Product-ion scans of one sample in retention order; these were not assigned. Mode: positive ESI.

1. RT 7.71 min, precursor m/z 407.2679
```text
295.149|1000
281.174|690
149.025|489
296.151|376
169.051|364
135.003|322
259.058|297
283.187|280
298.273|272
305.239|272
159.070|264
175.155|264
268.102|264
177.004|259
280.911|259
117.071|247
380.194|247
131.089|234
223.094|234
351.319|234
124.996|230
134.013|230
211.098|226
281.199|226
326.853|226
405.339|226
197.134|222
174.132|213
132.007|209
167.106|205
226.936|197
289.200|192
405.247|188
331.268|184
206.909|180
137.109|176
```

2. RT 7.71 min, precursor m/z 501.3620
```text
410.855|1000
102.952|887
276.194|831
308.153|831
321.885|789
145.067|774
227.965|760
444.297|747
498.410|704
189.010|676
195.138|634
490.352|634
226.951|619
313.884|591
158.969|549
281.889|549
413.263|535
454.231|535
499.285|535
496.794|521
232.911|507
291.156|507
283.164|479
112.067|465
403.266|451
248.169|436
165.930|408
233.145|338
311.017|324
485.328|282
321.104|268
108.902|225
```

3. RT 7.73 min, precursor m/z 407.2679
```text
295.151|1000
281.172|463
296.156|311
130.043|165
167.100|160
185.052|153
317.178|153
351.214|153
264.904|150
348.288|145
149.019|142
363.865|140
291.224|132
404.269|130
193.089|125
270.178|125
347.290|122
236.202|117
175.089|114
307.187|114
318.886|114
226.944|109
224.913|107
283.177|107
137.134|99
159.115|97
360.887|97
405.194|97
405.230|94
170.046|92
305.819|87
252.909|81
107.963|79
151.107|71
405.318|64
359.199|53
```

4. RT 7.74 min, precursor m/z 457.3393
```text
331.217|1000
197.078|896
417.236|727
313.202|662
406.798|662
199.145|649
231.098|649
237.118|623
376.142|597
173.075|571
249.116|571
305.872|571
387.156|571
389.265|571
407.328|571
226.926|558
225.110|532
345.087|532
252.992|519
438.426|519
316.116|506
393.202|506
149.027|494
395.197|481
333.140|467
411.298|467
262.136|454
395.249|454
424.176|441
299.132|428
302.886|403
443.286|377
422.080|337
346.263|299
453.925|273
427.745|234
```

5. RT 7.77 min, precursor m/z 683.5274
```text
353.264|1000
354.268|231
355.221|164
355.275|161
311.193|143
517.010|135
356.275|110
482.058|110
352.203|100
394.850|100
409.292|100
681.326|96
681.430|92
243.141|90
253.074|90
158.967|86
226.947|86
308.908|82
403.302|82
483.851|74
349.315|72
351.173|72
407.180|70
478.830|70
326.907|68
451.267|68
525.251|68
577.836|67
411.896|65
478.395|65
565.190|61
312.915|55
350.171|53
300.297|51
408.362|49
360.113|47
```

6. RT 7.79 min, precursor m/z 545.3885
```text
221.121|1000
275.157|561
529.145|542
277.181|467
331.222|458
206.117|449
242.921|439
386.272|439
359.211|430
373.869|411
217.047|402
415.053|402
420.239|402
502.167|383
313.863|346
387.168|346
347.261|337
543.386|337
279.193|327
508.466|318
409.300|308
478.173|308
482.413|308
373.172|299
481.268|299
326.879|290
158.962|280
361.274|262
529.379|262
230.920|234
279.998|215
298.923|150
```

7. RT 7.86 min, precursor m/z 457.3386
```text
107.968|1000
184.004|775
278.961|714
135.112|633
301.109|551
326.858|551
385.331|551
455.349|530
438.195|500
293.171|490
306.218|490
417.181|490
158.960|469
287.080|469
303.102|459
436.073|459
278.894|439
401.275|418
373.215|408
206.927|398
273.250|398
313.205|398
236.929|388
343.183|388
204.928|367
455.247|367
301.151|357
151.154|347
197.079|327
455.319|316
164.161|184
450.922|184
```

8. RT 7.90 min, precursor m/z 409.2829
```text
407.274|1000
281.172|468
127.112|427
159.040|427
295.153|381
349.206|352
131.091|326
169.044|297
327.074|280
204.185|268
159.116|264
105.069|259
203.182|255
143.083|247
107.074|243
121.100|234
185.130|230
293.127|230
296.147|230
91.054|226
175.153|226
298.162|226
119.102|222
145.099|222
249.196|222
267.217|222
285.127|218
189.062|209
179.145|205
181.084|205
184.074|205
217.058|197
311.130|192
295.797|188
297.162|188
355.180|188
```

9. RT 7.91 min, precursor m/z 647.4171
```text
343.194|1000
361.206|300
344.197|257
362.212|158
181.124|75
530.250|75
347.192|73
363.222|71
645.354|70
361.259|68
386.232|68
384.164|66
345.201|65
341.953|62
356.441|61
109.063|60
237.033|58
346.006|57
453.181|57
554.348|57
277.195|56
195.117|52
263.124|52
293.222|51
351.186|49
645.440|49
343.301|47
387.310|47
554.142|47
288.924|46
327.225|46
429.309|46
411.187|44
428.188|42
631.440|42
301.178|41
```

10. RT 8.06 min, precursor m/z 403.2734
```text
385.273|1000
363.293|239
387.276|215
386.276|152
194.090|143
171.139|141
273.148|131
149.023|129
333.236|126
401.160|126
189.169|124
148.123|122
181.084|122
212.150|119
175.085|117
328.263|110
303.272|105
329.660|103
388.287|98
255.084|96
151.110|94
233.112|94
386.356|94
317.099|91
192.143|84
364.380|82
360.175|73
385.940|70
307.236|68
385.202|66
392.056|42
```

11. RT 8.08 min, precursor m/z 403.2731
```text
385.270|1000
363.296|357
388.674|169
179.150|163
283.264|163
340.372|160
225.996|157
387.285|151
200.959|144
386.282|141
323.152|138
390.792|138
307.227|135
364.308|135
394.404|122
223.189|119
299.309|113
307.099|103
345.232|103
365.292|100
360.957|94
339.308|75
394.143|69
387.247|60
383.286|56
385.925|50
```

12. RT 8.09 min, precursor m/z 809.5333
```text
429.257|1000
403.280|453
427.243|422
226.950|397
428.247|209
430.264|204
260.917|183
264.935|163
386.281|158
404.403|158
158.962|150
221.151|148
244.938|148
404.284|148
400.901|142
129.991|140
577.283|135
738.738|130
304.271|127
404.921|122
557.154|117
569.211|112
580.913|112
407.362|109
427.319|109
449.326|107
440.255|104
789.475|104
381.889|102
385.264|102
366.807|99
200.950|97
431.267|92
433.181|89
674.964|89
527.815|86
```

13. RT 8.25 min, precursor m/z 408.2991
```text
250.178|1000
266.172|354
178.119|340
192.137|301
251.182|298
206.155|284
123.063|278
136.076|261
150.090|253
164.103|250
108.041|205
360.250|205
184.073|169
206.114|155
180.129|152
361.270|152
183.025|149
105.065|146
109.046|146
349.300|146
355.213|146
151.093|141
181.108|138
221.182|138
179.086|135
191.068|132
165.113|126
226.945|126
122.056|124
137.077|121
248.170|121
252.179|121
267.171|121
242.918|118
282.906|118
167.147|115
```

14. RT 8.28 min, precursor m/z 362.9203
```text
158.963|1000
361.239|724
205.130|628
124.085|590
226.952|571
317.126|571
300.888|552
333.260|514
106.983|457
193.078|448
207.127|438
271.151|429
166.936|400
283.911|400
321.129|400
107.088|391
138.132|362
305.173|324
321.029|305
361.119|267
```

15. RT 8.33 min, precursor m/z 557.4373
```text
301.211|1000
220.931|117
302.216|117
468.232|117
229.207|102
507.290|101
240.919|92
354.178|86
288.914|84
308.914|84
373.287|84
455.117|84
210.079|79
197.081|78
173.070|76
447.242|74
537.079|74
431.160|71
239.240|69
384.244|66
473.185|66
349.273|64
519.301|64
555.396|64
423.221|63
238.084|59
516.312|59
398.869|58
457.307|58
304.221|53
513.247|53
300.152|51
303.229|51
```

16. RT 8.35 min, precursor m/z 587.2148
```text
301.215|1000
543.229|766
480.839|496
527.192|460
449.117|424
267.115|416
457.209|380
203.139|365
511.207|358
483.216|336
567.358|336
291.132|329
527.245|321
531.417|321
527.296|307
544.238|307
437.190|299
333.194|292
195.102|285
429.286|277
485.217|277
585.428|277
394.845|270
455.219|270
484.209|270
464.343|263
500.210|263
585.390|263
481.214|248
529.221|248
403.237|241
453.179|241
456.235|234
358.837|219
503.232|219
513.225|219
```

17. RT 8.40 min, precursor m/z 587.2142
```text
512.202|1000
377.239|905
481.193|842
566.393|810
244.985|778
262.926|746
585.387|746
226.954|715
452.164|715
541.244|715
289.150|683
253.157|667
531.234|667
231.065|651
158.972|635
320.249|619
415.272|619
543.235|619
543.459|619
347.287|587
482.194|587
511.234|587
512.810|587
257.111|572
300.884|572
322.128|572
544.244|556
514.244|540
527.216|524
219.172|476
545.242|460
219.974|413
306.273|397
460.325|317
```

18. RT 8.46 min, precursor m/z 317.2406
```text
119.085|1000
105.068|729
129.070|552
121.098|444
107.085|441
91.054|426
145.102|412
147.114|408
133.102|383
173.134|363
157.101|360
109.100|302
120.093|293
131.084|288
159.117|288
93.070|254
171.116|254
163.113|243
201.130|232
148.118|230
146.103|227
149.128|221
239.194|216
117.071|203
169.102|203
197.133|203
201.165|203
177.126|194
139.059|191
163.151|182
175.150|169
176.155|164
267.215|164
121.064|158
187.146|155
161.102|146
```

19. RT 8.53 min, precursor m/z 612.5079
```text
297.208|1000
610.504|401
235.142|302
411.868|302
139.076|297
109.106|287
253.138|287
289.224|287
301.129|282
439.227|272
413.275|267
200.961|257
290.929|257
555.373|252
356.267|238
196.182|233
505.396|233
275.253|228
249.161|223
275.894|223
298.204|218
336.910|218
610.333|218
263.123|213
344.134|213
257.162|208
257.245|208
272.933|208
545.224|208
251.084|198
257.098|198
454.868|198
158.964|188
418.217|183
173.096|178
177.160|178
```

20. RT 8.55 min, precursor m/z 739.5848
```text
381.296|1000
382.300|333
385.229|155
398.892|94
226.949|89
256.964|80
200.944|71
490.822|69
295.943|66
362.939|61
383.299|59
243.982|58
383.226|58
402.930|58
463.108|57
311.153|56
466.876|55
389.890|51
243.938|49
382.385|49
465.214|48
525.323|46
388.096|45
400.090|45
429.302|45
707.429|45
184.071|43
378.325|43
544.814|43
270.965|42
349.787|41
281.137|40
381.720|40
497.880|40
736.497|40
```

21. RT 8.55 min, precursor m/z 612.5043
```text
297.203|1000
610.506|562
195.205|540
135.116|526
195.171|467
139.146|453
213.182|453
226.953|431
253.112|431
575.226|431
107.971|394
609.344|394
255.149|387
177.207|380
239.255|380
367.217|380
301.135|372
146.974|365
196.118|350
298.269|350
109.101|343
195.077|343
309.138|336
433.402|336
135.021|321
353.178|314
203.062|307
261.144|307
415.835|299
271.963|292
276.253|292
239.232|285
298.198|285
572.218|277
586.440|277
299.057|270
```

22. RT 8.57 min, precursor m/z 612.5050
```text
297.102|1000
297.208|785
335.192|645
258.248|624
466.322|624
275.256|591
599.657|591
268.953|559
415.194|559
134.998|548
121.099|527
425.308|527
177.165|516
362.814|516
377.188|505
226.947|484
251.131|484
195.169|473
298.210|473
204.990|462
610.523|462
200.952|452
610.416|452
257.060|441
485.353|441
276.260|430
181.081|419
261.199|409
356.267|409
297.174|398
476.146|387
606.862|376
609.365|376
295.051|366
257.245|344
597.154|323
```

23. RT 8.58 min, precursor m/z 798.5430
```text
184.074|1000
359.267|217
333.242|207
185.073|141
386.240|136
175.144|130
398.877|124
119.084|118
161.132|116
362.924|116
423.312|114
635.443|114
587.390|112
796.550|112
441.888|109
200.953|107
232.209|107
575.881|107
334.240|105
135.079|103
149.100|103
190.166|101
577.439|101
297.143|97
429.212|97
616.746|97
336.921|95
249.154|93
390.909|91
309.986|87
680.411|85
441.332|83
430.276|81
158.964|78
183.124|78
268.972|78
```

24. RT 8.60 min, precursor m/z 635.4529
```text
226.953|1000
277.109|326
131.086|316
158.962|316
333.235|280
235.134|237
325.241|224
129.067|214
285.223|214
401.331|207
107.087|204
135.117|201
149.135|201
163.145|201
333.258|201
391.276|201
173.133|197
209.137|194
238.927|194
341.191|194
359.258|191
115.113|184
236.916|184
245.153|184
304.260|184
241.150|181
289.147|181
172.129|178
187.152|178
233.185|178
279.204|178
137.097|174
257.189|174
436.206|174
99.080|171
201.156|171
```

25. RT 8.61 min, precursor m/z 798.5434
```text
184.075|1000
135.117|259
226.948|211
121.104|186
108.084|167
315.233|165
212.135|160
134.106|157
462.913|157
336.258|150
373.923|140
503.377|140
287.127|136
671.509|136
161.138|133
133.103|131
359.257|126
561.852|123
360.264|121
241.200|119
440.138|119
117.073|116
270.978|116
333.248|116
193.084|114
205.130|114
263.117|111
351.062|111
757.704|111
253.100|107
255.213|107
408.318|107
743.050|107
251.163|99
326.905|99
339.066|99
```

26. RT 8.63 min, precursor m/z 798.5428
```text
184.075|1000
185.077|275
138.071|181
417.328|165
243.938|144
157.081|141
386.246|141
320.866|134
265.966|129
563.282|125
149.062|120
336.919|118
161.138|115
569.235|115
131.085|113
573.922|113
362.930|111
401.961|111
796.520|111
270.975|108
439.220|108
201.162|106
475.849|104
627.306|104
639.392|104
539.155|96
226.951|94
497.017|94
787.838|94
620.426|92
495.284|85
780.548|85
119.006|82
222.907|82
393.268|82
598.841|82
```

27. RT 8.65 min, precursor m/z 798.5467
```text
184.073|1000
185.080|226
620.451|116
160.048|100
159.972|96
158.962|89
650.828|89
226.954|87
440.843|85
98.981|84
262.919|82
505.816|82
200.954|80
432.264|80
558.872|80
243.942|78
230.931|77
295.143|73
386.866|73
149.134|71
399.880|71
383.312|69
385.236|69
401.178|69
488.898|69
488.247|68
622.448|68
267.209|66
780.345|66
796.674|66
295.940|64
437.211|64
796.629|64
393.238|62
551.819|62
436.333|60
```

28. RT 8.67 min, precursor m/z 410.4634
```text
242.274|1000
192.926|895
140.962|697
249.163|697
186.221|645
408.285|645
184.073|632
204.181|618
221.174|592
366.158|526
261.147|460
408.405|303
```

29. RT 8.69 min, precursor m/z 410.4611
```text
173.136|1000
253.113|984
290.149|984
186.218|968
349.133|889
156.993|857
270.309|794
351.136|778
129.987|746
225.152|666
242.290|635
243.290|555
235.130|540
392.879|508
407.900|317
223.948|286
```

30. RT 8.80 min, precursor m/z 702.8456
```text
226.951|1000
294.942|231
234.909|173
296.942|145
364.278|142
658.463|142
430.915|140
578.543|132
158.965|129
309.130|129
700.560|129
164.077|127
349.268|127
292.906|124
644.501|122
362.919|112
645.426|112
291.168|109
564.323|104
629.593|104
119.013|102
276.874|102
345.182|96
499.337|94
498.906|81
525.309|81
587.322|81
216.928|79
430.853|76
656.470|76
227.954|69
586.868|66
665.393|66
446.311|63
662.367|61
363.742|53
```

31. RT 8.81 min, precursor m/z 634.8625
```text
226.952|1000
263.149|195
325.146|192
362.926|183
371.149|174
227.959|165
327.120|156
293.133|152
299.271|149
207.098|146
225.015|137
294.936|137
381.289|137
632.434|137
214.994|134
338.322|134
504.855|134
295.188|128
399.188|125
229.126|122
575.413|119
158.967|116
532.818|113
277.111|107
278.890|107
336.925|107
277.188|104
357.147|104
416.782|101
349.203|94
519.388|91
362.856|85
556.401|85
632.469|82
159.965|73
160.880|70
```

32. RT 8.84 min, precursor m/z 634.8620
```text
226.952|1000
227.951|235
404.817|173
277.173|168
473.322|159
158.963|154
354.267|146
430.917|141
163.179|138
235.129|138
90.976|132
236.137|132
193.163|124
465.277|108
567.211|108
362.919|100
632.372|100
330.880|97
470.137|97
277.112|95
502.874|95
449.289|92
381.296|89
287.189|86
478.197|78
566.794|78
631.461|78
485.155|76
348.277|73
317.380|68
317.344|54
598.379|51
```

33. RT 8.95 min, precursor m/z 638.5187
```text
161.130|1000
354.274|606
411.845|606
158.967|587
152.156|577
282.244|577
295.188|577
227.953|558
161.019|548
185.096|539
310.927|529
226.954|510
144.101|500
249.252|490
443.950|490
431.906|481
175.145|461
307.972|461
545.415|461
109.100|452
275.154|452
354.246|452
429.349|452
151.152|443
263.130|443
453.202|443
265.969|433
267.210|433
500.844|433
482.291|423
177.160|414
232.890|404
437.807|404
322.883|385
397.167|385
335.262|375
```

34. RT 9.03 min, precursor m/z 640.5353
```text
297.202|1000
144.100|757
638.531|656
298.214|644
137.137|488
311.304|450
130.159|437
417.318|437
185.087|406
193.147|406
200.958|406
357.282|394
213.118|356
177.157|350
368.278|350
637.312|344
184.887|319
296.193|319
363.148|319
196.176|306
232.886|306
262.249|300
221.150|287
439.227|281
267.160|275
350.196|275
267.262|269
366.108|269
485.265|269
637.387|263
268.281|256
379.205|231
481.293|231
634.827|231
226.950|225
391.251|219
```

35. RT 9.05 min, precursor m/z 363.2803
```text
179.143|1000
123.080|543
180.144|317
158.964|224
307.225|200
331.271|189
135.078|139
137.100|139
91.054|135
107.085|130
98.106|126
145.099|126
93.067|122
187.149|113
138.096|109
226.954|109
180.963|104
233.181|104
330.400|102
119.083|98
135.119|94
308.223|91
321.233|91
150.106|89
319.178|89
197.143|87
199.986|85
361.213|83
279.213|80
307.270|78
295.229|74
161.163|70
187.116|70
163.104|65
265.210|59
180.824|57
```

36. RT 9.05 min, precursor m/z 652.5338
```text
417.290|1000
226.951|955
415.207|955
271.991|909
294.945|864
144.096|833
207.202|818
383.005|803
415.962|803
179.139|788
369.284|788
217.191|772
95.088|757
174.953|727
207.172|727
379.923|727
227.944|712
368.283|712
243.949|652
149.135|636
158.962|636
607.378|636
189.163|621
274.250|621
313.973|621
649.398|621
447.361|606
531.528|606
309.201|591
363.278|591
200.947|545
380.831|545
329.247|530
293.280|515
530.483|515
650.327|515
```

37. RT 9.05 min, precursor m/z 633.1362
```text
226.950|1000
391.350|240
329.247|203
263.165|199
417.281|189
123.037|182
294.942|176
242.930|169
360.866|166
267.096|159
401.195|155
631.427|155
417.319|152
232.179|149
291.901|149
200.958|145
150.126|142
335.251|139
235.903|135
331.131|135
348.791|135
362.920|135
496.834|132
521.259|132
272.907|122
365.226|122
423.874|118
520.160|118
631.339|118
575.428|115
374.666|112
361.244|108
362.235|105
543.529|91
330.259|88
417.233|84
```

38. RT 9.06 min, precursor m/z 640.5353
```text
297.207|1000
638.536|354
262.253|224
195.173|181
518.496|173
267.267|142
177.166|134
290.173|124
145.094|120
111.118|110
632.741|108
171.066|102
171.175|102
285.278|102
404.823|102
225.111|100
356.272|100
500.490|100
85.025|98
216.919|98
280.258|98
566.427|98
145.120|96
165.164|96
232.908|96
196.184|93
265.995|93
355.259|93
596.349|93
255.153|85
299.209|85
139.111|83
426.316|81
569.876|81
439.220|77
137.132|75
```

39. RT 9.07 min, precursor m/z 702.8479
```text
226.952|1000
642.470|335
362.921|305
430.932|305
294.941|232
303.199|215
195.100|208
345.136|208
514.074|208
200.954|205
545.904|198
381.294|178
227.953|168
436.355|164
276.933|154
451.847|154
659.301|154
311.172|148
498.878|148
405.296|141
363.908|138
440.063|134
455.828|124
517.423|121
158.963|117
356.873|114
445.314|114
509.289|114
570.299|114
308.223|104
430.897|104
380.867|101
643.474|101
429.160|97
635.422|94
301.140|91
```

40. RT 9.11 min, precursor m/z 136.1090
```text
121.088|1000
106.065|425
120.080|363
136.111|349
122.090|221
118.064|118
134.097|107
89.042|85
93.055|77
94.060|75
119.075|75
107.055|60
105.057|52
107.070|49
```

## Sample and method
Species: Acropora yongei
MS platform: maXis
Preparation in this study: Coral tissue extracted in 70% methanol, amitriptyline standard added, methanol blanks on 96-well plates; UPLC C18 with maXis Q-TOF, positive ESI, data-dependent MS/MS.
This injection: extract: 70% methanol; material: coral tissue extract; method: C18 UPLC, positive ESI, maXis Q-TOF
Title: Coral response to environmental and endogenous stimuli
